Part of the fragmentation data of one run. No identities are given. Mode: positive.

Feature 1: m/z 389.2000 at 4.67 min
277.073 (5)
332.135 (33)
333.137 (100)
389.198 (47)

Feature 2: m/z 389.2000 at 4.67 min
331.139 (11)
332.192 (60)
333.135 (100)

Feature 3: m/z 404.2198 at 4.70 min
97.118 (5)
99.134 (5)
115.078 (4)
125.074 (3)
127.041 (3)
139.181 (5)
143.123 (3)
299.204 (4)
327.169 (7)
329.119 (5)
330.240 (8)
341.278 (5)
344.321 (4)
359.088 (7)
369.246 (14)
385.190 (6)
386.252 (14)
387.276 (100)

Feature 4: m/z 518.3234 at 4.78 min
113.095 (6)
123.111 (8)
132.112 (80)
157.111 (6)
169.142 (9)
271.237 (7)
345.312 (6)
388.237 (8)
441.407 (11)
458.208 (11)
465.359 (8)
467.305 (6)
482.494 (10)
483.254 (52)
487.320 (6)
499.558 (8)
500.483 (95)
501.294 (100)

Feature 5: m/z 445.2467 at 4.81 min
179.064 (6)
237.156 (7)
253.181 (19)
269.190 (7)
273.077 (8)
283.283 (8)
299.026 (6)
313.733 (12)
345.181 (8)
363.139 (8)
385.276 (15)
387.288 (7)
409.250 (7)
410.263 (9)
427.300 (100)
428.195 (52)
429.028 (28)
436.771 (37)

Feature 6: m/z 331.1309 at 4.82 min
83.089 (12)
174.981 (68)
180.924 (6)
227.150 (13)
231.060 (32)
252.922 (10)
271.313 (8)
273.240 (4)
275.037 (100)
285.262 (6)
289.210 (4)
295.236 (4)
313.201 (40)
314.212 (15)

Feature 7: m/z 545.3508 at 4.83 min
123.091 (8)
267.038 (8)
355.307 (9)
357.290 (10)
415.279 (17)
457.242 (11)
469.356 (12)
478.355 (11)
481.537 (9)
485.307 (28)
487.362 (16)
501.244 (9)
509.476 (11)
510.266 (19)
513.410 (18)
526.578 (14)
527.400 (100)
528.306 (53)

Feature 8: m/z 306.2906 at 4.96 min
99.064 (4)
101.135 (6)
111.062 (5)
157.054 (12)
177.212 (5)
183.155 (5)
191.187 (4)
225.125 (4)
229.222 (5)
243.151 (12)
246.160 (7)
249.250 (4)
260.186 (8)
264.317 (6)
271.210 (16)
278.203 (4)
288.136 (53)
289.154 (100)

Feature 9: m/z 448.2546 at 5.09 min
99.037 (13)
109.008 (15)
113.063 (13)
115.009 (13)
123.119 (22)
125.050 (15)
141.046 (13)
157.063 (17)
169.022 (25)
318.190 (30)
355.784 (29)
371.222 (17)
403.194 (15)
411.303 (14)
412.403 (17)
413.265 (39)
429.330 (46)
431.311 (100)

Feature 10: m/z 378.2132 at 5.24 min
97.113 (44)
101.089 (41)
113.152 (28)
115.096 (46)
123.159 (16)
125.067 (17)
141.143 (29)
157.161 (37)
159.135 (21)
179.169 (17)
231.176 (23)
248.272 (31)
318.263 (31)
342.231 (16)
343.256 (53)
359.395 (20)
360.254 (95)
361.301 (100)

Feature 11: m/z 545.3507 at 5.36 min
236.795 (8)
300.726 (6)
322.005 (11)
322.750 (7)
357.218 (8)
369.045 (6)
401.299 (10)
424.836 (7)
468.408 (8)
470.433 (6)
478.209 (28)
479.088 (8)
485.342 (13)
510.323 (12)
527.333 (40)
528.367 (22)
536.121 (100)
536.920 (21)

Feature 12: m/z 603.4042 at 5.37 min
98.985 (6)
109.101 (8)
155.011 (62)
175.148 (10)
185.134 (11)
189.165 (19)
199.147 (6)
203.180 (19)
240.783 (6)
245.225 (10)
259.243 (7)
269.227 (64)
275.194 (6)
287.237 (100)
317.063 (15)
337.937 (6)
361.275 (35)
441.244 (13)

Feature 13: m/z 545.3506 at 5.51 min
123.087 (3)
183.118 (4)
269.158 (5)
273.271 (100)
274.301 (18)
283.147 (7)
355.210 (5)
424.248 (4)
459.709 (4)
478.232 (4)
481.199 (4)
483.804 (3)
485.224 (6)
510.425 (6)
526.766 (7)
527.424 (16)
528.415 (17)
545.345 (6)

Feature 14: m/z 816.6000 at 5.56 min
272.259 (13)
757.635 (14)
758.561 (100)

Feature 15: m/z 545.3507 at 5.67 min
272.223 (80)
273.238 (100)
415.425 (5)
487.296 (3)
509.136 (3)
510.293 (7)
526.491 (5)
527.395 (18)
528.252 (7)

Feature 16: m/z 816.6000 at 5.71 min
272.236 (10)
723.528 (10)
757.268 (5)
758.538 (100)

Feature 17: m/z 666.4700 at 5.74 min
121.065 (10)
122.068 (7)
133.086 (100)
134.090 (27)
135.090 (7)
147.080 (8)
165.092 (17)
166.095 (10)
177.113 (22)
178.116 (12)
209.118 (8)
233.191 (22)
234.194 (16)
277.217 (45)
278.220 (44)
279.223 (25)
649.447 (14)
666.476 (10)

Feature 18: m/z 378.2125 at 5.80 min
99.004 (59)
101.053 (25)
111.122 (27)
113.105 (30)
115.149 (46)
122.971 (46)
141.097 (33)
155.126 (19)
157.001 (73)
248.195 (36)
318.255 (35)
320.077 (17)
321.272 (16)
322.199 (25)
332.401 (16)
342.905 (42)
360.263 (100)
361.158 (100)

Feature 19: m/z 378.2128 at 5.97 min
97.110 (29)
99.039 (39)
101.099 (30)
111.123 (22)
113.049 (27)
115.029 (39)
123.090 (32)
141.102 (25)
157.150 (44)
159.079 (16)
248.006 (28)
262.319 (16)
321.062 (16)
322.038 (17)
343.323 (29)
359.333 (32)
360.233 (100)
361.169 (79)

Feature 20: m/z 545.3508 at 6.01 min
184.125 (23)
185.128 (8)
186.154 (7)
255.236 (8)
341.069 (6)
369.172 (8)
385.262 (7)
415.312 (8)
437.084 (7)
470.430 (7)
483.458 (10)
501.246 (10)
509.235 (7)
510.469 (6)
525.273 (6)
526.450 (100)
527.433 (92)
528.324 (26)

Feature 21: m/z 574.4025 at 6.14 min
243.078 (5)
311.107 (6)
386.210 (4)
445.247 (5)
453.307 (6)
472.472 (6)
481.027 (100)
481.936 (15)
487.400 (10)
488.359 (4)
521.284 (4)
538.362 (5)
539.310 (29)
555.476 (4)
556.525 (15)
557.453 (48)
564.848 (5)
565.564 (7)

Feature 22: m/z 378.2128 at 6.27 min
97.077 (40)
99.031 (69)
101.114 (25)
111.073 (18)
113.027 (21)
115.085 (31)
141.132 (25)
155.133 (10)
157.119 (38)
159.125 (12)
248.214 (24)
318.113 (31)
319.191 (11)
342.330 (12)
343.284 (27)
359.378 (45)
360.285 (100)
361.192 (79)

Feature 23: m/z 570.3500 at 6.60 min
104.107 (41)
105.110 (9)
184.074 (100)
185.077 (24)
186.078 (6)
551.334 (15)
552.338 (5)
570.347 (13)

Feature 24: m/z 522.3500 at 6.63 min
104.107 (4)
184.074 (100)
185.077 (39)
186.078 (27)
504.337 (3)

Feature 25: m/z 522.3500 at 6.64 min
184.088 (81)
185.100 (35)
186.090 (23)
502.442 (4)
503.417 (22)
504.383 (100)

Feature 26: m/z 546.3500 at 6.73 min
104.107 (45)
105.110 (12)
184.074 (100)
185.077 (32)
186.078 (15)
527.334 (8)
528.336 (10)
546.346 (37)

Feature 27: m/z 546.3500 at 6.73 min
184.067 (28)
185.061 (8)
527.361 (100)
528.313 (43)
529.328 (14)

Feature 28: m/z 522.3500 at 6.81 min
184.136 (24)
185.089 (8)
503.393 (100)
504.294 (27)

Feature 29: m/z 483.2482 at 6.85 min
104.107 (38)
146.982 (19)
184.074 (100)
185.077 (4)
337.275 (10)
464.314 (12)
483.249 (79)

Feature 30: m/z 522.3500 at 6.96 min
104.107 (48)
105.110 (15)
184.074 (100)
185.077 (40)
186.078 (28)
504.337 (13)
522.347 (24)

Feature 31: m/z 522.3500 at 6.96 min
184.076 (24)
185.074 (9)
186.075 (5)
502.451 (5)
503.433 (32)
504.361 (100)

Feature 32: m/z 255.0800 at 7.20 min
109.142 (4)
113.137 (5)
137.039 (4)
153.133 (3)
167.090 (8)
177.161 (5)
181.059 (4)
185.195 (3)
193.112 (4)
195.075 (53)
197.158 (5)
199.134 (4)
209.118 (20)
213.076 (8)
219.072 (23)
227.069 (4)
237.131 (100)

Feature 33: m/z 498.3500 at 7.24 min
104.107 (6)
184.074 (100)
185.077 (37)
186.078 (23)
480.336 (4)
498.346 (7)

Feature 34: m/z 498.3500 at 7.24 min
184.043 (90)
185.036 (31)
186.053 (7)
478.470 (3)
479.371 (100)
480.335 (32)

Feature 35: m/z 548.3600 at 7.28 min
184.070 (27)
185.060 (8)
529.390 (100)
530.363 (41)

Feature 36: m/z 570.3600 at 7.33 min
184.059 (16)
371.260 (5)
510.323 (14)
511.324 (5)
552.401 (100)
553.453 (40)

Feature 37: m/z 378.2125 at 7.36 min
95.071 (14)
97.123 (28)
99.053 (51)
101.132 (20)
111.130 (36)
113.073 (21)
115.132 (32)
123.153 (29)
141.150 (29)
157.136 (44)
195.220 (30)
248.190 (27)
290.330 (15)
318.106 (31)
318.923 (12)
343.230 (16)
360.302 (91)
361.146 (100)

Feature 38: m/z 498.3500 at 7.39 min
104.107 (14)
105.110 (4)
184.074 (100)
185.077 (43)
186.078 (33)
480.335 (7)
498.348 (19)

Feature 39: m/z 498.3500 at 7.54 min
104.124 (6)
184.078 (29)
185.070 (9)
479.405 (100)
480.357 (27)

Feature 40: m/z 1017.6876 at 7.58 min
104.107 (16)
184.074 (100)
478.330 (5)
496.341 (28)
522.357 (7)

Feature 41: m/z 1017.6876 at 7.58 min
478.398 (17)
496.393 (91)
504.405 (11)
510.445 (9)
522.395 (100)
536.406 (6)
625.533 (41)
679.502 (7)

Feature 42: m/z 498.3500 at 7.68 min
104.107 (48)
105.110 (17)
184.074 (100)
185.077 (39)
186.078 (26)
480.335 (10)
498.347 (26)

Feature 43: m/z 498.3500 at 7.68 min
104.111 (10)
105.112 (4)
184.077 (37)
185.078 (15)
186.075 (6)
479.364 (100)
480.360 (90)

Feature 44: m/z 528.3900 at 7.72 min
104.107 (46)
184.074 (100)
510.383 (10)
528.394 (35)

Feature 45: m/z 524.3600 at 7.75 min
184.077 (31)
185.091 (11)
186.117 (3)
504.753 (5)
505.440 (100)
506.416 (63)

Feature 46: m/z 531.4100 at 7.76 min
104.107 (42)
105.110 (13)
184.074 (100)
185.077 (32)
186.078 (22)
512.392 (5)
513.396 (10)
531.406 (23)

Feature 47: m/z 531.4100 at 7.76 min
184.056 (32)
185.084 (11)
511.612 (4)
512.425 (100)
513.397 (61)

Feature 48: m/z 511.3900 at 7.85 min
184.067 (15)
451.539 (9)
452.378 (100)
492.390 (10)
493.407 (12)

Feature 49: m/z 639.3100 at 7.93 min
337.024 (4)
338.027 (4)
393.087 (6)
394.090 (10)
395.092 (8)
525.181 (3)
526.185 (18)
527.187 (32)
582.247 (32)
583.250 (100)
639.312 (15)

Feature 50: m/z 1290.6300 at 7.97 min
480.580 (58)
653.619 (73)
654.460 (100)
659.674 (38)
672.272 (69)
707.698 (36)
757.716 (73)
822.675 (35)
851.534 (26)
935.786 (51)
943.887 (54)
1031.103 (21)
1039.469 (34)
1155.626 (42)
1167.676 (51)
1246.802 (34)
1273.187 (61)
1274.046 (29)

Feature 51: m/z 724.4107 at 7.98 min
453.440 (37)
594.321 (49)
603.256 (57)
621.370 (33)
637.144 (52)
638.372 (54)
663.103 (90)
664.342 (85)
665.438 (66)
666.451 (64)
678.546 (36)
679.532 (31)
688.475 (32)
689.544 (50)
705.386 (67)
706.531 (100)
707.555 (62)
715.906 (43)

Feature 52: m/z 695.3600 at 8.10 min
184.038 (32)
308.899 (22)
337.128 (19)
379.306 (17)
407.294 (17)
433.374 (18)
507.365 (34)
521.219 (18)
565.221 (49)
581.264 (21)
607.448 (25)
634.458 (22)
635.435 (52)
637.295 (35)
649.465 (19)
659.548 (24)
677.418 (100)
678.494 (31)

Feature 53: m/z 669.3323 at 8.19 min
181.026 (21)
189.032 (4)
227.048 (3)
245.094 (9)
283.110 (13)
313.121 (33)
339.173 (3)
369.183 (100)
383.199 (3)
501.146 (4)
557.208 (54)
613.271 (82)
669.333 (33)

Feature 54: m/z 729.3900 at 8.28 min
599.411 (7)
631.471 (3)
641.482 (3)
669.456 (10)
670.381 (58)
671.363 (100)
711.491 (7)

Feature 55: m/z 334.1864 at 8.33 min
99.105 (14)
101.042 (31)
109.136 (18)
111.114 (10)
113.113 (27)
115.116 (17)
123.135 (11)
131.110 (13)
149.056 (19)
155.198 (11)
157.020 (19)
167.150 (18)
169.119 (20)
171.151 (25)
215.140 (29)
299.238 (14)
316.243 (50)
317.146 (100)

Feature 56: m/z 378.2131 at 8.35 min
95.065 (4)
97.127 (8)
99.014 (10)
101.132 (5)
113.086 (5)
115.121 (5)
141.046 (7)
157.051 (11)
195.078 (7)
248.078 (8)
318.237 (7)
319.165 (100)
333.399 (4)
342.163 (4)
343.181 (6)
359.315 (11)
360.284 (24)
361.150 (21)

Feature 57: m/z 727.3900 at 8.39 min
325.111 (4)
365.197 (4)
425.300 (7)
481.372 (4)
483.306 (7)
497.341 (4)
539.310 (4)
553.254 (4)
597.328 (12)
613.241 (4)
629.466 (4)
653.348 (5)
667.444 (11)
669.367 (100)
691.529 (7)
708.921 (5)
709.551 (11)
710.635 (9)

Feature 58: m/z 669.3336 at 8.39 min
123.042 (3)
181.026 (21)
189.031 (3)
227.047 (3)
245.094 (8)
283.110 (13)
283.263 (6)
311.295 (5)
313.121 (33)
339.174 (3)
369.183 (100)
383.198 (4)
557.208 (53)
613.270 (85)
669.329 (31)

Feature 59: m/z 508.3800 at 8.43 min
104.099 (100)
115.054 (4)
184.046 (15)
199.106 (4)
320.302 (4)
378.264 (3)
431.366 (12)
447.271 (5)
448.282 (10)
449.381 (11)
457.344 (5)
462.416 (4)
472.515 (6)
473.349 (4)
489.490 (30)
490.404 (43)
491.426 (12)
508.383 (18)

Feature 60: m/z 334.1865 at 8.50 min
97.099 (40)
99.138 (18)
101.100 (31)
109.134 (16)
111.096 (12)
113.027 (19)
115.037 (17)
149.090 (10)
151.900 (12)
157.100 (15)
167.170 (22)
169.208 (32)
171.146 (17)
215.070 (19)
274.137 (15)
299.146 (20)
316.255 (60)
317.251 (100)

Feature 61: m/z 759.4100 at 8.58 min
123.042 (4)
133.086 (3)
184.074 (21)
241.063 (6)
245.094 (8)
281.051 (4)
283.264 (16)
284.267 (12)
299.062 (3)
301.156 (3)
371.200 (5)
401.209 (100)
661.435 (3)
701.360 (52)

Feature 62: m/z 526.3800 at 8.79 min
184.094 (100)
185.076 (39)
186.072 (20)
506.419 (4)
507.472 (55)
508.439 (89)
509.417 (13)

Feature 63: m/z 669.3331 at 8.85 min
181.026 (19)
245.094 (8)
283.110 (13)
313.121 (31)
339.173 (3)
369.183 (100)
383.199 (4)
501.145 (4)
557.208 (56)
613.271 (92)
669.333 (42)

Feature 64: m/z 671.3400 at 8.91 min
181.026 (31)
197.058 (8)
245.094 (10)
283.110 (11)
284.114 (8)
313.120 (25)
314.124 (25)
315.127 (11)
363.172 (12)
369.183 (66)
370.187 (96)
371.189 (43)
419.236 (7)
557.209 (11)
558.210 (52)
559.213 (48)
614.273 (74)
615.276 (100)

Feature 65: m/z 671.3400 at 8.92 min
197.040 (5)
283.273 (9)
369.212 (5)
370.240 (5)
419.262 (4)
475.283 (8)
558.271 (7)
559.292 (4)
575.427 (34)
593.386 (73)
613.345 (13)
614.387 (100)
615.348 (74)
621.362 (19)
639.391 (33)
653.487 (32)
654.539 (15)

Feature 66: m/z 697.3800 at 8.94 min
309.267 (26)
311.237 (23)
322.972 (12)
353.289 (15)
381.192 (11)
395.151 (11)
409.211 (14)
437.369 (11)
567.398 (29)
609.140 (22)
637.396 (19)
638.732 (11)
639.412 (59)
647.536 (22)
665.574 (13)
678.502 (14)
679.511 (100)
680.489 (87)

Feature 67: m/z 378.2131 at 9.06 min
97.050 (32)
99.113 (48)
101.088 (18)
111.109 (17)
113.091 (30)
115.128 (25)
141.105 (12)
155.162 (11)
157.073 (50)
195.082 (19)
248.154 (20)
318.041 (36)
334.078 (15)
342.006 (14)
343.254 (23)
359.433 (18)
360.326 (92)
361.290 (100)

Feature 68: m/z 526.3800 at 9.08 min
185.146 (12)
507.520 (100)
508.292 (42)

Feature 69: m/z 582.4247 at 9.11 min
104.107 (24)
115.987 (5)
133.086 (9)
194.197 (5)
198.146 (7)
249.086 (6)
283.264 (100)
283.998 (9)
321.125 (7)
459.553 (5)
524.370 (7)
526.263 (18)
546.936 (7)

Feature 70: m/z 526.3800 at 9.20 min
184.083 (34)
185.061 (14)
186.111 (5)
506.576 (4)
507.410 (100)
508.370 (99)

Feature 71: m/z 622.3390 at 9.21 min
481.346 (3)
503.212 (10)
506.296 (12)
562.280 (100)
563.269 (14)
603.451 (3)
604.400 (15)
605.405 (5)
613.615 (3)

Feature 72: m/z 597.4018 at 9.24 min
219.159 (100)
524.313 (4)
578.651 (3)
579.679 (11)
580.397 (10)

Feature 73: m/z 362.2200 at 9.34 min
97.085 (9)
101.080 (6)
109.138 (5)
113.124 (13)
115.146 (9)
132.127 (9)
141.175 (5)
157.089 (12)
232.176 (5)
243.296 (5)
285.201 (9)
302.154 (12)
317.239 (5)
326.363 (6)
327.264 (14)
343.322 (7)
344.322 (36)
345.197 (100)

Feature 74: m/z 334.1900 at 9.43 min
101.048 (32)
111.098 (17)
113.044 (22)
115.062 (17)
123.083 (12)
149.149 (15)
157.129 (23)
167.172 (20)
169.059 (31)
171.084 (17)
181.218 (9)
202.126 (12)
215.200 (19)
274.242 (16)
298.346 (9)
299.195 (21)
316.173 (51)
317.168 (100)

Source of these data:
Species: Homo sapiens
Acquired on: LTQ Velos ETD
Study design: Plasma lipidomics (LC-MS/MS) of people in a rare undiagnosed disease network, their relatives and a reference population without known metabolic disease. The design supports comparing patient and family samples against reference individuals, with blanks and NIST plasma QCs monitoring data quality.
Material: blood plasma
Clinical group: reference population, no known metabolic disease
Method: LC-MS/MS lipidomics positive mode
Study: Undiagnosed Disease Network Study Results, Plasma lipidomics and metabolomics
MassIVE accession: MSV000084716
